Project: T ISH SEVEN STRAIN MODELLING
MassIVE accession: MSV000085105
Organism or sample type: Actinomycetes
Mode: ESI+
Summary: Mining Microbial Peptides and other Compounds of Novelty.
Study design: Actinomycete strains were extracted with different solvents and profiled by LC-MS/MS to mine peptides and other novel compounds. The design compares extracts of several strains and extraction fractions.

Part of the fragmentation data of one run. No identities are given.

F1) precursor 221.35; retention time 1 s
strong (>30%): 196.60 201.98 221.36
medium (5-30%): 73.59 82.99 87.38 196.52 196.68
weak (<5%): 52.95 75.95 84.04 86.90 140.61

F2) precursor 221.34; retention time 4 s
strong (>30%): 196.60 201.98 221.35
medium (5-30%): 73.58 82.99 87.38 196.52 196.68
weak (<5%): 73.90 76.92 89.92 101.91 140.55 221.30

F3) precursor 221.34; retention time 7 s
strong (>30%): 196.60 201.98 221.35
medium (5-30%): 73.57 73.58 82.99 87.38 196.52 196.55 196.65 196.68 201.89 202.06
weak (<5%): 53.21 53.93 73.58 87.40 95.89 113.91 116.85 143.19 183.12 183.48 183.55 196.63 196.92 202.00 202.33

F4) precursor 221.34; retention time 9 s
strong (>30%): 196.60 201.98 221.33
medium (5-30%): 73.58 82.99 196.52 196.68
weak (<5%): 58.93 79.03 87.38 109.84 179.07 183.11 183.54

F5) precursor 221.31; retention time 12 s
strong (>30%): 196.60 201.98 221.32
medium (5-30%): 73.59 82.99 87.38 196.52 196.68
weak (<5%): 68.10 80.00 88.97 90.87 97.08 102.06 210.26

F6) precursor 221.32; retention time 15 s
strong (>30%): 196.60 201.98 221.33
medium (5-30%): 73.59 82.99 87.38 196.52 196.68
weak (<5%): 54.03 84.91 89.95 93.90 119.99 152.47 163.80 183.48

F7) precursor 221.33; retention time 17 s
strong (>30%): 196.60 201.98 221.33
medium (5-30%): 73.59 82.99 87.38 196.52 196.68
weak (<5%): 70.98 89.92 104.63 107.66 183.55 207.47

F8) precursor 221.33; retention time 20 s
strong (>30%): 196.59 201.98 221.33
medium (5-30%): 73.58 82.99 87.38 196.51 196.55 196.64 196.67 201.89 202.06
weak (<5%): 52.10 68.45 70.51 87.35 87.40 97.09 110.53 112.06 120.64 123.12 163.86 196.69 201.96 220.93

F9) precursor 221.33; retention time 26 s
strong (>30%): 196.60 201.97 221.32
medium (5-30%): 73.58 73.59 87.38 196.52 196.55 196.64 196.68 201.89 202.06
weak (<5%): 72.91 73.59 77.10 82.99 83.79 87.35 87.40 121.05 121.12 142.86 181.32 183.62 196.69 208.05 209.06 211.90

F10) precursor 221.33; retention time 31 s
strong (>30%): 196.59 201.97 221.32
medium (5-30%): 73.59 82.99 87.38 196.51 196.54 196.67 201.89 202.06
weak (<5%): 60.96 74.35 83.41 87.35 87.96 110.07 133.96 140.51 146.78 165.97 167.97 183.48 183.56 196.64 221.29

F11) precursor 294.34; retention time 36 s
strong (>30%): 196.59 201.97 221.34 294.34
medium (5-30%): 73.58 82.99 87.38 196.52 196.55 196.67 201.89 202.05
weak (<5%): 73.59 87.37 87.40 89.94 98.86 138.00 147.68 181.23 196.64 196.69 202.78 272.77 294.26 294.30 294.38 294.41

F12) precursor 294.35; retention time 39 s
strong (>30%): 196.59 201.97 221.33 294.34
medium (5-30%): 73.59 82.99 87.38 196.51 196.67
weak (<5%): 72.88 87.35 112.91 114.60 135.09 173.48

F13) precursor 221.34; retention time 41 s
strong (>30%): 196.59 201.97 221.34
medium (5-30%): 73.58 73.58 82.99 87.38 196.51 196.55 196.67 201.89 202.06
weak (<5%): 54.81 57.91 72.95 75.21 87.35 87.40 89.89 89.96 125.99 133.24 155.96 183.59 196.64 196.69

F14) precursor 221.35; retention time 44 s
strong (>30%): 196.59 201.97 221.35
medium (5-30%): 73.59 82.99 87.38 196.51 196.67
weak (<5%): 87.04 87.35 91.98 121.12 124.10 129.07 129.83 168.06 182.87 183.59

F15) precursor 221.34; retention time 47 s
strong (>30%): 196.60 201.97 221.34
medium (5-30%): 73.58 87.38 196.52 196.68
weak (<5%): 56.95 82.99 94.94 118.84 174.20 183.16

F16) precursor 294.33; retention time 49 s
strong (>30%): 196.60 201.97 221.34 294.34
medium (5-30%): 73.59 82.99 87.38 196.52 196.55 196.65 196.68 201.89 202.05
weak (<5%): 71.28 85.22 87.35 87.40 120.85 137.99 143.91 153.69 173.00 175.03 195.90 196.47 196.76 204.76 294.38

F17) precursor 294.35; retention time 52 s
strong (>30%): 196.60 201.97 221.34 294.34
medium (5-30%): 73.58 82.98 87.38 196.52 196.55 196.67 201.89 202.06
weak (<5%): 82.00 87.40 95.34 100.97 115.80 117.02 138.00 140.58 183.59 196.47 196.62 196.65 200.77 223.79 294.29 294.39

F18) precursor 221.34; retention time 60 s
strong (>30%): 196.60 201.97 221.34
medium (5-30%): 73.58 82.99 87.38 87.40 196.52 196.55 196.65 196.68 201.89 202.05
weak (<5%): 69.93 74.11 89.95 131.99 143.16 152.03 179.55 182.88 183.60 188.37 196.47 196.70 196.76 205.16 216.96

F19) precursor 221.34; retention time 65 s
strong (>30%): 196.59 201.98 221.35
medium (5-30%): 73.58 73.59 87.38 196.51 196.55 196.67 201.89 202.06
weak (<5%): 55.46 82.04 82.99 87.35 87.40 89.71 114.91 135.84 145.02 182.81 183.61 188.64 191.12 196.65 196.66 201.81 202.14

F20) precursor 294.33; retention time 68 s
strong (>30%): 196.59 201.97 221.35 294.31
medium (5-30%): 73.58 82.99 87.38 196.51 196.54 196.67 201.89 202.06 294.26 294.36
weak (<5%): 73.57 73.57 77.30 78.87 87.35 87.40 95.05 106.20 122.92 136.86 183.54 193.27 196.64 199.83

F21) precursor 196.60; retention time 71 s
strong (>30%): 55.34 73.57 196.52 196.60
medium (5-30%): 70.70 82.99 87.38 87.40 88.88 92.89 119.65 128.18 155.91 173.55 182.83 183.18 183.62 196.47 196.55 196.63 196.65 196.68

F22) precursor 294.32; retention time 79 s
strong (>30%): 196.59 201.97 221.33 294.32
medium (5-30%): 73.58 87.38 196.51 196.54 196.67 201.89 202.05
weak (<5%): 73.57 78.24 79.87 82.99 87.35 87.40 135.06 151.22 183.63 196.64 201.80 202.14 220.92 233.45 278.57

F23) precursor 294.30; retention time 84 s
strong (>30%): 196.60 201.97 221.33 294.31
medium (5-30%): 73.58 82.99 87.38 196.52 196.55 196.65 196.68 201.89 202.06 221.31
weak (<5%): 73.57 73.97 83.00 87.35 87.39 93.59 116.08 132.36 139.69 190.97 202.14 274.20 290.50

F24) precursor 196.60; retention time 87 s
strong (>30%): 55.33 73.58 196.60
medium (5-30%): 62.06 73.58 77.02 82.99 87.38 87.40 97.81 118.88 128.94 140.62 147.86 158.41 183.64 196.50 196.52 196.55 196.65 196.68 196.70

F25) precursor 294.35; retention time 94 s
strong (>30%): 196.60 201.97 221.34 294.34
medium (5-30%): 73.59 82.99 87.38 196.52 196.68
weak (<5%): 87.40 170.04 183.00 202.32 221.28 265.79 283.27

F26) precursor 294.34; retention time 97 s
strong (>30%): 196.60 201.98 221.34 294.32
medium (5-30%): 73.58 82.99 87.38 196.52 196.55 196.64 196.68 201.89 202.06
weak (<5%): 74.50 77.98 87.35 108.14 140.09 183.57 183.71 196.47 197.06 201.48 202.00 221.51 258.72 294.26

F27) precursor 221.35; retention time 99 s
strong (>30%): 196.60 201.98 221.35
medium (5-30%): 73.58 82.99 87.38 196.52 196.68 202.06
weak (<5%): 67.01 74.46 89.99 110.08 115.00 137.99 201.63

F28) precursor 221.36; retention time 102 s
strong (>30%): 196.59 201.98 221.36
medium (5-30%): 73.58 87.38 196.51 196.67
weak (<5%): 53.93 70.04 74.05 82.99 153.83 183.63 186.23 196.19 219.25

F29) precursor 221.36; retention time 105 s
strong (>30%): 196.59 201.97 221.36
medium (5-30%): 73.58 82.99 87.38 196.51 196.67
weak (<5%): 50.05 73.02 89.98 147.67 184.10 188.78 192.60 212.78

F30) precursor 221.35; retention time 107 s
strong (>30%): 196.60 201.98 221.35
medium (5-30%): 73.58 82.99 87.38 196.52 196.67
weak (<5%): 71.45 137.65 154.80 164.80

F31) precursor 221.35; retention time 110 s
strong (>30%): 196.60 201.98 221.35
medium (5-30%): 73.57 83.00 87.38 196.52 196.68 201.89 202.06
weak (<5%): 50.05 54.91 75.00 76.90 84.98 85.90 136.13 145.11 185.19 198.12

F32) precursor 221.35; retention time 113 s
strong (>30%): 196.60 201.98 221.36
medium (5-30%): 73.58 73.58 82.99 87.38 196.52 196.55 196.68 201.89 202.06
weak (<5%): 73.59 74.96 75.01 76.04 87.40 89.96 96.12 148.12 170.30 182.87 183.15 183.59 196.47 196.65 196.70 221.39

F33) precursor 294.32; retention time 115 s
strong (>30%): 196.60 201.97 221.35 294.31
medium (5-30%): 82.99 87.38 196.52 196.55 196.68 201.89 202.06
weak (<5%): 83.81 86.43 87.35 87.36 87.97 115.00 148.30 152.17 183.36 196.64 196.76 197.60 200.96 221.31 294.37

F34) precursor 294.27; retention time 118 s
strong (>30%): 196.60 201.97 221.36 294.31
medium (5-30%): 73.57 73.58 82.99 87.38 196.51 196.55 196.67 201.89 202.06 294.28
weak (<5%): 78.21 87.35 87.40 108.90 112.51 130.96 180.38 191.04 196.63 196.65 221.38 225.22 249.80 294.25

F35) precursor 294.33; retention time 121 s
strong (>30%): 196.59 201.97 221.36 294.33
medium (5-30%): 73.58 82.99 87.38 196.52 196.55 196.67 201.89 202.06
weak (<5%): 82.14 87.35 87.40 140.17 172.79 183.49 183.56 196.64 196.69 205.33 215.78 221.34

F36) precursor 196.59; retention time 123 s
strong (>30%): 55.34 73.58 196.52 196.60 196.68
medium (5-30%): 68.83 80.07 82.99 87.38 103.08 138.16 142.12 158.94 176.99

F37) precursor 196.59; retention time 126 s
strong (>30%): 55.34 73.58 196.51 196.59 196.67
medium (5-30%): 52.89 58.09 63.07 73.57 73.57 73.58 82.99 87.35 87.36 87.37 87.40 88.92 89.92 122.11 137.88 143.15 181.10 182.83 183.12 183.55 196.49 196.54 196.64

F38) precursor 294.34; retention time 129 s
strong (>30%): 196.59 201.98 221.32 294.33
medium (5-30%): 82.99 87.38 196.51 196.67 201.89 202.06
weak (<5%): 73.59 100.51 113.34 140.25 159.07 212.87 243.20 250.72

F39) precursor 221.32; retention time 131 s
strong (>30%): 196.59 201.98 221.32
medium (5-30%): 73.58 87.38 196.51 196.67
weak (<5%): 59.06 82.99 89.95 92.90 113.90 183.55 185.87 221.40

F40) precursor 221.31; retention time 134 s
strong (>30%): 196.60 201.98 221.32
medium (5-30%): 73.58 82.99 87.38 196.51 196.67
weak (<5%): 67.06 106.09 175.97 177.55 183.54 202.33

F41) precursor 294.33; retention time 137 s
strong (>30%): 196.60 201.98 221.33 294.32
medium (5-30%): 73.57 73.58 82.99 87.38 196.52 196.67
weak (<5%): 151.82 216.01

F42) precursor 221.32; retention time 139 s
strong (>30%): 196.60 201.98 221.32
medium (5-30%): 73.58 82.99 87.38 196.52 196.55 196.67 201.90 202.06
weak (<5%): 50.39 56.02 58.88 73.58 87.35 87.40 111.03 130.88 147.91 180.91 182.76 184.81 196.11 196.64 202.14 221.25 221.40

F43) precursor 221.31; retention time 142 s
strong (>30%): 196.59 201.98 221.31
medium (5-30%): 73.59 82.99 87.38 196.51 196.67
weak (<5%): 54.03 61.04 110.03 183.54 183.88 202.33 210.23

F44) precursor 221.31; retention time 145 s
strong (>30%): 196.60 201.97 221.32
medium (5-30%): 73.59 82.99 87.38 196.52 196.68
weak (<5%): 79.91 98.84 183.53 202.33

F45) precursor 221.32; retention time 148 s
strong (>30%): 196.60 201.97 221.33
medium (5-30%): 73.59 82.99 87.38 196.52 196.55 196.65 196.68 201.89 202.06
weak (<5%): 59.99 73.58 77.97 87.35 87.40 106.53 108.91 110.12 165.12 183.46 194.16 196.50 196.63 201.95 209.85 213.40

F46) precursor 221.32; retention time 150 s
strong (>30%): 196.60 201.98 221.32
medium (5-30%): 73.58 82.99 87.38 196.52 196.55 196.65 196.68 201.89 202.06
weak (<5%): 59.84 73.59 87.36 89.94 100.94 105.85 112.09 114.44 143.32 173.16 182.81 182.87 183.32 183.46 196.47 202.14

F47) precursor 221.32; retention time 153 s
strong (>30%): 196.60 201.98 221.32
medium (5-30%): 73.58 82.99 87.38 196.52 196.55 196.65 196.68 201.89 202.06
weak (<5%): 67.24 68.05 87.35 87.40 138.96 140.40 157.42 165.12 175.51 183.46 192.22 196.35 209.83

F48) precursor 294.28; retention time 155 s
strong (>30%): 196.60 201.98 221.32 294.27
medium (5-30%): 73.57 82.99 87.38 196.52 196.68
weak (<5%): 103.27 105.73 115.13 139.83 164.64 249.75

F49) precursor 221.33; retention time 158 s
strong (>30%): 196.60 201.97 221.32
medium (5-30%): 73.58 82.99 87.38 196.52 196.68 202.06
weak (<5%): 52.08 87.88 101.99 113.69 140.49 146.15 147.69 182.89

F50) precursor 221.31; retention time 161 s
strong (>30%): 196.60 201.97 221.31
medium (5-30%): 73.58 73.59 82.99 87.38 196.52 196.55 196.64 196.68 201.89 202.06
weak (<5%): 50.84 51.96 89.91 97.67 100.47 108.13 114.73 127.12 158.41 183.53 196.57 202.14

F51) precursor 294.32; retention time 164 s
strong (>30%): 196.59 201.98 221.31 294.33
medium (5-30%): 73.58 82.99 87.37 196.51 196.67
weak (<5%): 70.93 87.35 118.06 119.84 121.20 152.12 189.63 197.91
